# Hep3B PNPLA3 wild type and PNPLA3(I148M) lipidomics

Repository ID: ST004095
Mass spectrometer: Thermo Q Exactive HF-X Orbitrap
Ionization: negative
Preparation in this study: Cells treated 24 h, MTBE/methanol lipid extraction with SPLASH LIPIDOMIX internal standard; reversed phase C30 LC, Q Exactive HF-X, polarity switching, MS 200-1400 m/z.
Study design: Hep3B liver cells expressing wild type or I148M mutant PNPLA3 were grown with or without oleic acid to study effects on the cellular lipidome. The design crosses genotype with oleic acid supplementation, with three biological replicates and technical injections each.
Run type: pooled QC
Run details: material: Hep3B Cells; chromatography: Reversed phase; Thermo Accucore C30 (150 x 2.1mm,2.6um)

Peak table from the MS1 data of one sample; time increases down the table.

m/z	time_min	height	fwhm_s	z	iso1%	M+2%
1328.8137	13.21	5.5e4	5	-	-	-
1014.4862	13.21	4.6e4	9	-	-	-
311.2228	13.21	4.1e4	17	-	-	-
1192.7567	13.22	2.3e5	7	1	69	34
853.6440	13.22	2.3e5	16	1	40	18
1480.8887	13.22	1.7e5	7	1	91	55
946.5015	13.22	1.0e5	13	1	65	-
1076.8889	13.22	7.5e4	14	-	-	-
1555.1485	13.22	6.0e4	3	-	-	-
486.9966	13.22	3.9e4	23	-	-	-
839.5630	13.24	1.6e5	13	-	-	-
757.6460	13.24	6.1e4	6	-	-	-
945.5761	13.24	4.6e4	13	-	-	-
269.1314	13.24	4.1e4	12	-	-	-
801.5733	13.25	3.5e5	11	-	-	-
840.5741	13.25	1.5e5	13	1	50	-
901.5851	13.25	6.0e4	9	-	-	-
915.5992	13.27	2.5e5	8	1	40	-
232.9311	13.28	6.1e4	16	-	-	-
804.6471	13.28	5.8e4	10	-	-	-
555.4979	13.28	5.2e4	23	-	-	-
957.5693	13.30	2.1e5	6	1	48	-
777.6368	13.30	1.4e5	13	1	55	-
207.0883	13.30	7.7e4	6	-	-	-
764.5233	13.30	6.7e4	21	-	-	-
1025.5572	13.30	6.5e4	5	-	-	-
622.5415	13.30	6.5e4	6	-	-	-
751.5356	13.30	5.2e4	13	-	-	-
748.6172	13.30	4.9e4	22	-	-	-
686.5739	13.30	4.7e4	5	-	-	-
764.6080	13.30	4.5e4	6	-	-	-
1019.5376	13.30	4.2e4	5	-	-	-
966.5660	13.31	2.2e5	25	1	47	-
862.5977	13.31	1.7e5	15	-	-	-
842.5916	13.31	1.3e5	18	1	76	-
811.5797	13.31	1.1e5	16	-	-	-
800.5607	13.31	9.3e4	10	-	-	-
1034.5536	13.31	7.5e4	24	1	65	-
690.5299	13.31	4.9e4	7	1	72	-
743.5900	13.31	4.9e4	16	-	-	-
